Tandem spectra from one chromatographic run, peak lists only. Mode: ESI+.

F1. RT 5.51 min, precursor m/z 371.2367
# m/z	Relative intensity
91.056	4
119.084	4
125.095	14
127.111	25
140.988	4
149.060	4
153.093	3
171.100	24
172.108	8
175.084	4
189.110	19
190.115	3
203.194	4
209.148	4
227.127	8
228.132	6
229.137	4
259.134	3
263.098	4
267.157	4
292.119	4
301.207	3
317.108	4
317.245	5
351.251	6
369.154	4
369.263	4
371.242	100

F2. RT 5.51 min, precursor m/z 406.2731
# m/z	Relative intensity
131.001	6
133.064	5
142.121	6
147.077	6
173.129	5
174.973	5
187.108	6
189.107	5
191.106	5
201.146	25
219.101	6
221.160	5
227.126	32
228.131	10
245.137	33
268.075	6
286.176	5
291.270	6
319.257	6
341.235	5
365.132	9
371.241	100
371.774	5
372.243	32
373.237	8
387.132	5
394.711	7
406.271	6

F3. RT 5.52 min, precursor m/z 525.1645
# m/z	Relative intensity
107.084	5
109.101	5
125.097	5
149.056	6
153.129	4
165.128	4
183.100	4
191.141	6
206.104	4
210.116	4
224.046	4
333.095	4
339.284	4
342.263	4
348.141	4
360.271	6
361.268	8
410.201	4
439.331	5
453.336	4
455.361	6
473.368	4
489.360	8
493.313	6
505.297	6
507.357	5
523.317	5
525.172	100

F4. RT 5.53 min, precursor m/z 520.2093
# m/z	Relative intensity
105.033	32
117.093	6
125.094	7
146.995	7
149.059	100
150.060	9
185.093	7
191.111	10
193.084	36
203.081	6
209.158	6
215.138	6
227.125	8
245.136	15
284.688	8
291.162	6
293.102	38
294.103	9
294.141	7
295.103	6
297.166	6
310.161	7
315.238	6
337.130	17
338.123	16
485.327	7
503.392	6
518.321	8

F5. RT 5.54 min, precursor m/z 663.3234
# m/z	Relative intensity
91.053	27
108.088	48
121.104	32
125.097	31
149.058	52
163.110	27
185.112	27
188.111	27
217.075	27
227.131	49
228.131	42
331.191	28
337.100	82
349.196	100
350.201	32
351.233	47
352.260	30
365.129	28
416.467	32
451.321	31
453.235	43
454.242	44
455.317	47
619.209	43
621.376	41
625.342	56
660.372	36
661.372	44

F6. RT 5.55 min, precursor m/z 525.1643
# m/z	Relative intensity
107.049	52
149.063	100
159.116	96
176.957	54
184.072	74
191.103	50
196.135	61
209.109	52
212.176	50
221.157	50
231.205	59
240.139	50
258.114	54
265.121	54
280.194	50
293.218	63
299.161	52
321.210	54
328.304	52
358.169	54
368.209	52
371.172	57
451.279	52
451.913	52
473.707	54
511.356	57
522.335	67
523.328	87

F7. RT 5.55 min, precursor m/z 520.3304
# m/z	Relative intensity
98.984	9
105.032	22
119.086	6
124.036	6
124.999	31
149.059	24
163.073	7
165.092	6
184.073	100
185.075	16
229.137	5
231.115	6
251.119	5
261.107	8
263.237	8
273.226	5
292.204	6
293.099	8
462.207	6
475.318	6
481.331	7
485.324	6
489.998	6
499.001	6
517.311	8
517.356	6
518.312	6
520.337	97

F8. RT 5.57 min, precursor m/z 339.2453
# m/z	Relative intensity
105.032	7
146.966	2
154.063	3
162.008	3
164.100	2
170.046	3
192.091	2
195.045	3
223.104	3
223.202	3
230.098	3
231.070	3
231.209	3
239.010	3
266.115	3
277.217	3
301.125	3
303.233	5
305.168	3
305.244	3
313.131	3
321.196	3
323.245	3
337.104	100
337.167	3
337.233	13
337.273	3
337.664	3

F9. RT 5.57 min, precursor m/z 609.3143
# m/z	Relative intensity
99.080	6
111.114	6
125.092	6
129.068	6
151.109	6
177.094	6
199.104	6
217.135	6
225.071	7
232.141	7
232.165	6
267.156	8
281.193	6
301.035	6
302.209	7
347.152	6
365.132	8
365.225	9
366.137	6
387.276	11
395.209	6
463.341	6
577.380	7
593.378	7
606.339	7
607.346	17
607.393	9
609.323	100

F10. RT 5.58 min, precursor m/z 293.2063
# m/z	Relative intensity
95.057	8
98.105	9
107.084	8
119.083	11
121.062	8
124.044	9
128.060	9
131.086	9
149.097	25
151.112	19
161.098	8
163.109	12
165.126	11
170.115	12
177.092	8
177.126	13
195.143	10
199.002	9
223.130	36
224.136	12
231.213	12
233.196	8
246.106	8
259.166	10
275.198	37
276.205	12
277.215	23
293.210	100

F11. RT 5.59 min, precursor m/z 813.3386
# m/z	Relative intensity
121.064	5
142.069	6
143.075	9
145.097	7
169.101	8
179.089	6
190.112	6
210.135	6
251.179	11
255.104	6
269.192	7
311.202	6
361.204	6
432.252	8
433.235	6
453.225	9
489.264	6
511.346	7
513.244	7
573.273	9
761.833	6
779.472	6
797.442	6
809.412	9
810.400	7
811.330	7
811.461	10
813.350	100

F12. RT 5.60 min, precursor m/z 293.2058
# m/z	Relative intensity
105.033	3
107.085	3
121.101	4
125.095	4
131.085	3
139.111	4
144.090	3
145.105	3
151.112	37
151.145	3
152.115	9
157.101	3
159.111	4
161.091	4
169.104	3
170.111	3
177.125	10
181.090	3
193.156	3
217.160	3
223.134	7
251.125	3
257.192	4
264.196	3
275.200	10
276.201	6
291.191	5
293.209	100

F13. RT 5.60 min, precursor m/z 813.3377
# m/z	Relative intensity
91.055	46
105.069	32
117.067	56
128.064	29
145.098	43
156.091	32
157.101	49
159.116	62
167.085	65
195.112	36
197.133	100
210.136	40
213.139	31
239.123	30
251.178	94
265.143	35
271.163	31
302.084	31
311.199	60
314.307	35
324.214	31
394.206	32
412.238	30
573.280	32
732.355	54
763.282	49
779.453	35
796.460	31

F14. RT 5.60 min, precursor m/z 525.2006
# m/z	Relative intensity
105.032	26
105.072	41
143.105	29
149.060	31
151.116	33
181.121	27
188.146	26
197.155	31
212.133	28
233.081	30
245.112	26
261.199	26
289.184	27
309.178	44
337.110	27
348.193	27
353.267	44
371.693	34
375.155	28
449.254	51
471.344	40
489.357	42
491.322	30
492.303	42
492.387	28
493.320	34
523.268	28
523.320	100

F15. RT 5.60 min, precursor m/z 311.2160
# m/z	Relative intensity
107.086	6
109.101	6
111.083	6
135.116	8
147.118	13
149.057	8
149.133	7
155.106	7
161.131	6
175.147	7
179.140	7
181.125	8
190.079	8
195.140	7
229.200	7
235.171	7
247.202	16
252.134	8
257.186	7
275.198	11
277.209	9
293.210	100
294.211	20
295.222	9
296.286	11
296.293	8
309.129	12
309.200	7

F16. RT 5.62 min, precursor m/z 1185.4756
# m/z	Relative intensity
129.067	10
167.083	9
195.112	10
222.125	9
223.146	12
257.134	10
277.153	9
283.148	8
299.172	9
443.255	8
445.172	7
503.280	12
563.295	14
645.298	8
705.325	9
706.324	8
825.376	14
885.397	25
886.385	10
945.408	20
946.417	15
1005.437	17
1006.431	8
1065.454	26
1066.462	8
1126.480	13
1182.530	8
1185.492	100

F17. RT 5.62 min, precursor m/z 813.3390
# m/z	Relative intensity
93.067	52
107.047	48
117.069	93
121.104	59
125.125	50
127.081	61
133.101	91
156.086	52
177.094	52
187.112	54
197.133	50
208.123	52
255.015	50
290.135	57
313.229	54
369.153	50
397.235	54
409.252	54
453.217	100
463.328	54
478.279	57
481.262	61
530.261	50
607.373	83
674.392	54
703.636	54
764.815	52
811.479	54

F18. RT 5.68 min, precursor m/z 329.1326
# m/z	Relative intensity
105.034	40
109.102	5
113.095	5
119.047	32
119.082	5
120.053	5
125.096	4
145.099	4
149.059	100
163.075	27
164.079	6
165.018	5
167.142	4
193.125	6
199.109	4
215.024	4
239.129	4
249.210	5
253.126	4
267.054	4
272.215	4
293.208	21
294.214	4
295.158	5
295.223	4
296.292	6
304.286	5
310.224	4

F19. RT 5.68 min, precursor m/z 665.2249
# m/z	Relative intensity
105.065	8
119.082	8
143.082	8
171.112	8
194.155	8
207.087	8
214.167	8
263.163	8
275.201	8
293.167	8
305.168	8
327.189	9
337.102	60
338.110	15
341.283	8
350.088	8
351.120	100
352.124	26
355.203	8
365.135	9
383.215	9
416.236	10
463.275	10
537.242	9
612.701	8
628.336	9
663.353	16
663.419	8

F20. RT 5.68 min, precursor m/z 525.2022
# m/z	Relative intensity
105.030	6
106.072	7
107.088	11
121.064	6
123.116	6
125.096	12
153.024	6
157.116	6
163.111	6
177.121	6
227.071	7
279.227	9
310.806	7
338.172	7
368.212	7
370.173	7
374.281	6
399.179	6
400.229	7
401.263	6
409.288	6
427.302	6
450.321	7
468.146	6
474.323	7
509.316	7
523.287	8
525.209	100

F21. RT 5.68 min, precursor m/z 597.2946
# m/z	Relative intensity
127.076	8
127.112	8
155.015	10
158.099	9
184.089	8
193.161	8
209.149	8
223.098	13
231.173	8
239.131	8
249.185	8
273.124	8
297.143	11
309.210	10
337.272	100
338.274	23
339.280	12
345.210	8
388.315	8
393.224	9
394.695	9
464.720	8
511.207	8
561.277	15
579.301	12
581.338	10
582.303	9
595.375	27

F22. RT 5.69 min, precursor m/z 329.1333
# m/z	Relative intensity
91.054	12
105.032	21
106.038	6
109.060	5
119.048	39
120.054	6
129.090	5
135.116	5
136.987	4
149.060	100
151.111	7
152.066	4
163.074	55
164.080	12
171.098	5
193.150	5
199.151	5
233.214	5
234.147	5
261.131	5
285.242	5
285.278	8
286.324	5
293.206	6
295.228	5
321.185	6
327.261	5
327.339	6

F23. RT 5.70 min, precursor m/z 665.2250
# m/z	Relative intensity
97.064	5
143.075	4
145.109	5
155.141	7
161.028	4
164.118	5
237.147	6
275.138	5
279.094	5
335.221	8
337.103	85
337.235	5
338.109	12
351.119	100
352.123	18
353.125	10
365.139	7
395.237	5
413.268	5
437.255	6
455.224	5
456.281	4
457.331	6
504.754	4
511.742	4
541.134	5
662.371	7
663.337	7

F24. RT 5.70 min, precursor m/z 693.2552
# m/z	Relative intensity
105.071	7
111.052	6
119.091	6
125.098	7
173.093	8
184.070	7
239.125	7
261.106	6
267.131	6
276.192	6
339.116	6
342.206	6
351.118	100
352.121	27
365.134	79
366.140	32
367.140	7
501.279	7
507.362	6
510.694	6
511.769	6
548.224	6
577.384	7
609.465	7
659.408	8
691.342	8
691.363	6
691.443	7

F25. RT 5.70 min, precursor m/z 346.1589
# m/z	Relative intensity
91.054	11
105.033	28
106.038	9
119.048	47
120.058	4
121.053	5
137.054	4
149.058	66
150.061	8
153.169	4
163.074	100
164.079	12
173.145	4
175.142	4
184.080	4
185.053	4
199.106	4
217.191	4
237.212	4
263.040	4
267.265	4
268.094	4
271.222	4
283.084	7
305.095	4
305.171	5
327.245	5
329.292	4

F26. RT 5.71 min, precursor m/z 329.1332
# m/z	Relative intensity
105.033	18
110.105	4
111.044	5
119.048	41
119.083	4
123.085	4
133.101	7
149.059	100
149.099	4
150.063	7
155.143	4
161.131	4
163.074	43
164.081	6
175.152	5
204.131	4
207.204	5
215.021	4
223.071	5
247.202	7
249.232	5
275.208	6
285.695	5
293.213	9
296.280	4
327.178	4
327.249	9
327.342	5

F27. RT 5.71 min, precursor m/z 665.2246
# m/z	Relative intensity
145.099	5
152.144	5
225.029	6
283.117	6
333.212	5
335.185	9
335.264	5
337.104	88
338.104	15
339.197	5
351.119	100
351.242	5
352.124	35
358.075	5
375.220	5
436.282	6
442.294	5
453.248	5
506.247	6
531.131	5
550.400	5
613.415	5
647.382	5
649.416	6
662.409	8
663.329	14
663.380	7
663.434	8

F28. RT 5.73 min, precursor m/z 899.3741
# m/z	Relative intensity
117.071	55
129.071	95
135.086	35
139.074	39
145.100	69
179.124	34
180.089	34
195.112	34
197.113	35
205.109	35
206.121	39
211.144	34
247.152	46
259.153	36
277.193	100
301.207	38
313.268	34
338.223	39
367.196	34
392.164	34
419.216	47
457.285	34
479.235	80
599.280	50
659.301	46
779.372	47
895.440	38
896.440	69

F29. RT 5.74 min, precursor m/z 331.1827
# m/z	Relative intensity
105.034	47
106.036	3
124.124	4
149.058	100
149.132	3
150.064	12
151.061	4
151.109	3
176.988	3
177.126	3
187.152	3
197.963	4
203.104	3
203.141	3
239.240	5
243.143	4
248.038	3
261.144	3
276.207	4
277.227	4
286.213	3
289.140	3
295.195	6
296.187	3
313.266	5
315.129	4
329.200	4
331.186	74

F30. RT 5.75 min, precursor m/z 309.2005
# m/z	Relative intensity
105.071	5
107.050	6
113.099	5
121.027	5
121.099	5
123.043	9
137.024	6
149.094	5
174.101	5
177.131	8
179.081	5
183.140	6
193.123	100
194.125	14
216.109	7
221.154	5
263.201	5
267.156	5
272.028	5
273.184	6
275.200	11
290.125	5
291.194	11
293.210	15
294.211	6
307.156	5
307.199	7
307.281	8

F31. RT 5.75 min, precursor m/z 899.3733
# m/z	Relative intensity
93.071	58
94.069	36
117.069	53
119.086	100
129.070	44
143.087	46
149.099	37
155.085	82
189.091	44
208.119	54
211.143	40
221.130	38
223.145	41
234.141	38
271.133	49
277.196	44
278.202	37
337.221	44
338.216	49
398.236	35
419.218	59
539.264	36
599.277	45
606.384	35
725.429	38
840.388	42
891.931	40
897.599	36

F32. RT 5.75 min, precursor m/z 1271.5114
# m/z	Relative intensity
131.085	12
193.097	10
205.096	11
231.082	8
237.132	8
269.127	8
289.154	9
410.261	8
425.252	10
469.278	16
499.257	11
529.291	19
589.308	9
851.382	10
911.398	10
971.425	15
1031.439	14
1032.438	12
1091.459	31
1092.469	18
1093.471	12
1151.488	28
1152.470	9
1211.521	27
1212.506	15
1213.519	13
1267.572	21
1271.525	100

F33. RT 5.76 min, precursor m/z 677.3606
# m/z	Relative intensity
105.031	10
129.101	4
155.111	5
163.069	6
199.148	6
237.119	6
241.132	5
253.221	4
263.079	6
280.264	5
332.281	7
334.191	5
335.218	6
337.103	55
338.108	6
340.113	4
365.135	100
366.139	16
367.145	5
407.183	4
457.262	7
515.314	12
517.322	5
541.342	5
661.434	5
674.465	5
675.371	8
677.370	38

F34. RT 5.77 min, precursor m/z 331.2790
# m/z	Relative intensity
95.085	3
105.033	15
105.075	2
106.044	3
115.106	2
122.924	2
126.099	3
137.059	2
143.101	2
144.977	2
149.029	2
149.059	100
150.063	6
150.140	2
163.077	2
171.113	2
183.175	2
191.177	2
209.192	2
216.080	2
217.210	3
229.079	2
231.139	2
233.126	3
252.924	2
310.116	3
313.276	5
316.221	2

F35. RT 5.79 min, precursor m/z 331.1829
# m/z	Relative intensity
105.033	30
106.037	4
107.069	3
109.101	6
123.116	3
125.056	3
133.108	4
143.104	4
147.114	4
149.059	100
150.062	12
159.118	3
163.076	4
163.105	3
205.123	3
214.191	4
228.087	3
233.132	3
238.143	4
272.231	5
281.123	4
289.153	4
298.130	4
308.179	4
314.208	3
321.702	4
329.281	3
331.187	22

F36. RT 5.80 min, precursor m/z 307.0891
# m/z	Relative intensity
105.032	10
111.114	5
121.102	5
123.079	5
125.096	5
136.079	5
137.103	5
142.121	5
143.070	5
163.074	65
164.080	16
164.107	5
165.090	14
177.174	5
180.078	5
189.120	6
211.973	5
220.100	6
221.080	5
245.196	7
251.156	5
264.208	5
265.176	8
275.122	5
285.024	5
289.194	6
291.194	37
307.093	100

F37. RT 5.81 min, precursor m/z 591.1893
# m/z	Relative intensity
105.036	9
107.082	8
124.044	8
159.081	8
160.118	8
163.070	11
181.130	9
207.144	9
227.129	7
229.124	10
243.081	8
245.140	9
262.114	8
271.052	8
274.163	8
286.116	7
307.094	100
308.096	28
337.102	8
363.236	8
383.258	7
415.202	8
507.312	8
556.363	8
571.354	8
589.304	12
589.338	13
589.400	10

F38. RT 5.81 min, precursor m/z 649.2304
# m/z	Relative intensity
123.043	5
149.058	9
150.063	5
156.091	5
184.070	7
198.103	6
217.078	5
292.116	5
292.956	5
295.218	5
307.154	6
315.127	8
337.061	5
337.103	100
338.105	19
365.133	30
366.139	11
367.180	5
422.162	5
436.460	7
490.372	6
607.295	5
629.400	7
629.431	7
646.334	5
647.360	12
647.397	6
647.448	7

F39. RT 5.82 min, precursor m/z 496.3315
# m/z	Relative intensity
98.984	1
104.106	24
105.112	1
109.103	1
124.999	4
135.120	1
184.072	21
209.112	1
210.050	1
261.106	3
271.202	1
280.763	1
293.210	1
341.676	1
375.684	1
379.216	1
453.186	1
459.267	1
463.272	2
463.309	1
463.349	2
478.328	4
479.329	2
480.340	1
481.345	1
493.307	1
494.286	2
496.338	100

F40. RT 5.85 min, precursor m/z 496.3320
# m/z	Relative intensity
98.984	4
104.106	16
105.106	2
109.102	3
125.000	13
161.098	2
171.137	2
184.073	25
214.132	2
218.075	2
227.154	2
247.077	2
261.109	2
263.082	2
265.175	2
297.153	2
315.280	2
362.672	2
370.092	2
443.309	2
459.322	2
460.315	2
463.326	2
477.316	2
478.329	3
493.321	2
494.318	2
496.339	100

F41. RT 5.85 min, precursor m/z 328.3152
# m/z	Relative intensity
91.054	3
95.084	5
109.101	3
111.117	3
117.088	3
125.098	3
135.119	3
137.131	3
149.138	3
152.063	3
153.166	3
233.026	3
239.236	5
251.197	3
273.140	4
277.174	3
280.295	7
281.299	5
285.276	6
287.280	3
291.236	3
292.300	10
293.306	4
298.250	3
310.309	100
311.310	25
312.316	5
313.323	3

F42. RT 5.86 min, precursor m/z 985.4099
# m/z	Relative intensity
93.076	6
107.084	7
128.062	7
145.096	6
155.086	9
175.113	6
191.081	6
197.132	9
219.118	7
229.103	6
230.112	5
236.162	5
310.308	8
363.236	11
423.244	5
505.259	7
565.276	10
566.282	5
603.315	5
604.300	5
616.831	7
625.289	7
671.444	11
904.437	12
981.500	11
982.490	6
983.607	6
985.421	100

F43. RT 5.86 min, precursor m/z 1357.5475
# m/z	Relative intensity
121.066	9
131.088	12
217.096	9
321.173	9
415.238	9
481.166	9
615.327	10
616.343	11
675.109	9
698.429	10
733.365	9
796.400	12
817.388	12
877.389	14
937.429	9
997.438	16
1119.505	13
1177.507	17
1178.507	9
1237.529	28
1238.519	20
1239.540	10
1297.557	32
1298.560	25
1353.607	15
1354.631	13
1355.523	9
1357.558	100

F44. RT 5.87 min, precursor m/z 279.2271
# m/z	Relative intensity
95.085	66
97.101	14
109.100	100
119.086	15
121.099	21
123.117	81
133.101	20
135.116	15
137.131	63
147.113	15
149.024	15
149.094	20
149.131	43
151.109	18
151.148	21
163.147	24
165.165	17
173.133	36
174.134	19
179.143	28
181.121	25
187.145	25
191.145	18
195.140	26
209.152	20
223.168	22
243.210	19
261.220	36

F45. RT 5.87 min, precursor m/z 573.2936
# m/z	Relative intensity
98.984	5
111.081	3
128.157	3
155.007	6
209.152	4
227.126	5
228.129	3
241.134	3
261.107	7
313.272	100
314.277	20
315.281	6
317.064	5
335.073	5
336.077	3
337.104	13
351.212	3
365.133	4
366.140	4
393.238	7
394.244	4
401.278	3
406.970	3
537.282	8
538.272	3
555.291	14
556.302	4
571.394	4

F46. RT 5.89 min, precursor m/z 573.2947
# m/z	Relative intensity
89.058	5
105.032	8
107.090	5
149.063	5
155.011	5
160.992	5
209.156	6
213.109	7
217.154	5
239.236	6
243.025	5
261.107	12
313.272	100
314.275	23
317.062	11
335.076	9
357.180	5
365.135	36
394.236	5
405.708	5
440.202	6
519.332	5
527.988	5
537.278	24
539.324	7
555.291	14
556.293	14
573.303	7

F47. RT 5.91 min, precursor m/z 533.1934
# m/z	Relative intensity
105.033	19
106.037	2
160.990	2
163.074	11
164.077	1
179.002	1
237.044	1
323.054	1
341.069	2
359.077	2
362.128	100
363.131	14
364.122	3
381.101	3
399.113	5
503.137	35
504.140	11
505.139	2
507.135	1
521.147	2
522.155	1
531.367	2

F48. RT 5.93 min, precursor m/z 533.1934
# m/z	Relative intensity
105.032	18
132.959	4
155.141	4
163.075	17
186.112	4
215.022	4
219.168	4
227.129	4
233.187	4
263.230	4
295.069	4
299.192	4
301.041	4
311.184	4
352.040	4
355.279	6
356.279	4
362.127	100
363.129	27
364.120	4
470.950	4
497.385	4
503.136	23
504.139	6
515.393	5
521.139	4
528.518	4
531.362	23

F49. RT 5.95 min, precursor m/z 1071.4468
# m/z	Relative intensity
118.071	11
157.102	22
193.106	17
216.089	14
231.110	12
233.123	13
247.146	10
259.140	11
274.172	9
383.222	10
389.248	23
509.286	10
531.251	14
569.332	12
651.307	13
652.319	12
711.325	13
712.340	10
831.382	12
832.384	13
891.423	11
893.413	9
1011.433	10
1011.470	12
1067.516	12
1068.521	27
1069.471	10
1071.459	100

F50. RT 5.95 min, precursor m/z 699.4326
# m/z	Relative intensity
105.034	20
109.099	10
113.057	9
137.066	10
149.098	10
151.074	10
163.075	32
164.075	15
263.201	9
329.151	10
343.156	26
357.212	9
365.134	17
397.730	10
402.271	9
437.179	9
442.938	10
498.369	9
511.336	11
512.339	10
637.338	9
643.417	9
679.433	10
681.444	12
685.402	12
697.398	12
697.441	10
699.440	100

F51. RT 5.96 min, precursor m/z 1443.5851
# m/z	Relative intensity
139.087	11
187.112	9
194.099	10
209.130	9
259.130	12
272.155	9
331.199	9
342.205	9
364.222	9
391.254	10
419.226	9
435.264	9
568.167	9
593.326	9
678.476	9
1204.525	9
1264.536	15
1323.566	33
1324.560	17
1325.562	9
1383.578	30
1384.575	9
1438.656	14
1439.634	10
1440.646	9
1441.574	12
1441.669	9
1443.600	100

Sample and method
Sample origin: Homo sapiens
MS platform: maXis
Run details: material: skin swab
Study: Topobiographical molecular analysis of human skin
